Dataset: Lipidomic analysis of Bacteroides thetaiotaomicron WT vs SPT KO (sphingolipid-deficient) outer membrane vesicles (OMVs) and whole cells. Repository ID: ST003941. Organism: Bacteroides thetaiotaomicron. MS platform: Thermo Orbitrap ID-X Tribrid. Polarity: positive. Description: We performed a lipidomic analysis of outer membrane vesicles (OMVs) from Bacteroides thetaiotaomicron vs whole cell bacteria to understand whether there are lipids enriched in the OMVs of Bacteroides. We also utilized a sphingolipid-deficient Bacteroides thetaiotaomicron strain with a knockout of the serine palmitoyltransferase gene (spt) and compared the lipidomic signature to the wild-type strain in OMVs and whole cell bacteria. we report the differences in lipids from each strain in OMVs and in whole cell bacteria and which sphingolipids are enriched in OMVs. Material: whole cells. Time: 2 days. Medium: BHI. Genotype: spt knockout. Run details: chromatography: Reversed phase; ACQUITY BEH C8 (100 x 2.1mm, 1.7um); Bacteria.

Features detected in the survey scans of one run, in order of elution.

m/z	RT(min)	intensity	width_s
702.507	8.36	2.5e5	3
569.382	8.36	7.0e4	3
234.950	8.36	6.7e4	13
572.825	8.36	4.6e4	8
420.912	8.36	6.0e4	11
478.839	8.36	5.1e4	9
488.900	8.36	4.7e4	11
458.275	8.36	4.2e4	8
552.843	8.36	4.2e4	8
442.868	8.37	8.8e4	11
470.840	8.37	5.8e4	9
469.329	8.37	5.8e4	10
378.924	8.37	5.7e4	11
484.856	8.37	5.1e4	9
324.893	8.38	1.4e5	12
386.864	8.38	1.3e5	13
460.868	8.38	5.9e4	9
312.910	8.38	5.4e4	11
366.882	8.38	5.3e4	8
374.880	8.38	4.8e4	12
284.937	8.38	4.6e4	11
443.304	8.38	1.3e5	10
454.851	8.38	9.9e4	10
474.884	8.38	7.9e4	12
392.881	8.38	7.2e4	9
426.879	8.38	6.9e4	12
536.854	8.38	5.4e4	10
380.897	8.38	4.3e4	12
468.867	8.39	1.4e5	11
633.507	8.39	9.7e4	3
428.852	8.39	8.2e4	9
504.838	8.39	5.7e4	10
522.839	8.39	4.2e4	10
674.428	8.40	1.1e5	2
530.837	8.40	5.5e4	12
736.399	8.40	5.1e4	3
326.269	8.40	4.5e4	3
456.883	8.40	4.2e4	7
639.531	8.40	2.3e5	3
606.441	8.40	1.9e5	3
457.272	8.40	1.4e5	10
859.606	8.40	1.0e5	9
450.873	8.40	8.3e4	9
612.458	8.40	7.3e4	3
298.894	8.40	6.5e4	9
454.867	8.41	1.3e5	10
452.870	8.42	1.6e5	10
412.863	8.42	4.3e4	12
562.452	8.43	1.1e5	7
456.864	8.43	5.8e4	13
678.541	8.43	5.3e4	2
553.459	8.43	5.0e4	9
494.866	8.43	4.2e4	13
609.452	8.44	7.2e4	3
712.489	8.45	6.8e4	3
924.371	8.46	4.4e4	6
914.399	8.46	1.4e5	5
920.416	8.46	1.0e5	5
1137.693	8.46	9.7e4	3
863.402	8.46	8.8e4	3
956.388	8.46	7.5e4	6
1487.434	8.46	6.1e4	2
760.464	8.46	5.6e4	3
857.917	8.46	5.1e4	3
860.427	8.47	2.2e5	4
736.560	8.47	2.1e5	2
820.413	8.47	2.1e5	4
753.457	8.47	2.1e5	3
888.400	8.47	1.8e5	5
1066.196	8.47	1.7e5	2
1418.945	8.47	1.6e5	2
801.432	8.47	1.5e5	5
1385.970	8.47	1.3e5	2
1072.211	8.47	1.3e5	2
1389.981	8.47	1.2e5	2
750.448	8.47	1.1e5	2
1368.004	8.47	1.1e5	2
1452.937	8.47	9.7e4	2
789.428	8.47	9.6e4	3
807.449	8.47	8.1e4	4
787.450	8.47	8.1e4	3
1103.197	8.47	8.0e4	3
752.431	8.47	7.6e4	4
1121.685	8.47	7.6e4	2
716.956	8.47	7.5e4	4
839.429	8.47	7.4e4	2
775.442	8.47	6.7e4	3
774.413	8.47	6.4e4	5
973.378	8.47	6.1e4	4
810.923	8.47	6.1e4	4
836.422	8.47	6.1e4	3
792.435	8.47	6.0e4	3
864.424	8.47	6.0e4	4
1087.191	8.47	5.8e4	2
1018.358	8.47	5.5e4	5
607.491	8.47	5.5e4	3
1437.433	8.47	5.4e4	2
775.491	8.47	5.4e4	3
830.430	8.47	5.2e4	3
942.430	8.47	5.1e4	5
814.452	8.47	5.0e4	5
934.433	8.47	4.9e4	5
1139.669	8.47	4.8e4	3
809.435	8.47	4.5e4	2
858.445	8.47	4.4e4	5
1342.994	8.47	4.2e4	2
1389.481	8.48	1.9e5	2
866.445	8.48	1.6e5	5
784.944	8.48	1.4e5	3
779.450	8.48	1.4e5	4
1408.456	8.48	1.3e5	2
1378.488	8.48	1.3e5	2
1061.220	8.48	1.2e5	2
1400.471	8.48	1.2e5	2
1415.936	8.48	1.2e5	2
1374.980	8.48	1.2e5	2
1405.448	8.48	1.1e5	2
928.415	8.48	1.1e5	4
950.370	8.48	1.1e5	4
1055.204	8.48	1.0e5	2
1100.189	8.48	9.9e4	2
1450.935	8.48	9.2e4	2
1416.439	8.48	9.1e4	2
791.449	8.48	9.1e4	2
802.929	8.48	8.7e4	2
964.386	8.48	8.7e4	5
902.416	8.48	8.4e4	6
732.966	8.48	8.3e4	2
1405.948	8.48	8.0e4	2
1422.454	8.48	7.9e4	2
661.513	8.48	6.3e4	3
870.418	8.48	6.0e4	2
1461.934	8.48	5.9e4	2
459.694	8.48	5.8e4	5
869.419	8.48	5.8e4	4
387.707	8.48	5.7e4	4
1112.692	8.48	5.6e4	2
970.403	8.48	5.4e4	5
1042.738	8.48	5.2e4	2
870.388	8.48	5.2e4	4
812.945	8.48	5.2e4	3
1462.437	8.48	4.7e4	2
944.405	8.48	4.5e4	5
1347.041	8.48	2.4e5	2
790.459	8.48	1.6e5	4
692.998	8.48	1.4e5	2
1396.962	8.48	1.3e5	2
377.704	8.48	1.3e5	4
768.433	8.48	1.2e5	2
1050.230	8.48	1.2e5	2
556.494	8.48	1.1e5	3
805.436	8.48	1.0e5	2
823.421	8.48	9.4e4	3
400.707	8.48	8.1e4	4
752.604	8.48	7.5e4	4
711.972	8.48	7.5e4	3
1032.249	8.48	7.1e4	2
826.430	8.48	6.8e4	3
1484.926	8.48	6.6e4	2
1084.683	8.48	6.5e4	2
703.988	8.48	6.2e4	5
930.388	8.48	6.1e4	4
857.415	8.48	5.8e4	3
472.694	8.48	5.6e4	5
1032.373	8.48	5.3e4	5
1487.933	8.48	5.3e4	2
452.686	8.48	5.2e4	2
358.731	8.48	4.7e4	2
439.687	8.48	4.6e4	2
799.461	8.49	1.3e5	4
931.391	8.49	7.9e4	5
582.509	8.50	5.4e4	3
1061.893	8.52	9.6e4	5
863.496	8.52	9.5e4	3
825.549	8.53	2.3e5	3
752.523	8.53	1.6e5	3
847.531	8.53	9.9e4	3
495.381	8.53	4.2e4	3
651.531	8.53	2.1e5	3
775.476	8.54	1.8e5	3
713.506	8.54	1.5e5	3
837.446	8.54	7.7e4	6
789.492	8.54	7.0e4	3
1070.954	8.55	1.4e5	2
585.520	8.55	1.1e5	3
617.437	8.55	1.0e5	3
1091.883	8.55	8.2e4	2
851.462	8.55	7.8e4	3
962.803	8.55	7.1e4	3
843.463	8.55	6.2e4	3
558.509	8.55	5.7e4	5
611.420	8.55	2.2e5	3
625.435	8.55	1.1e5	3
679.407	8.55	1.1e5	4
806.570	8.55	1.0e5	4
981.774	8.55	9.8e4	5
1101.802	8.55	8.8e4	5
783.366	8.55	5.3e4	3
1087.909	8.56	1.2e5	5
693.423	8.56	7.3e4	4
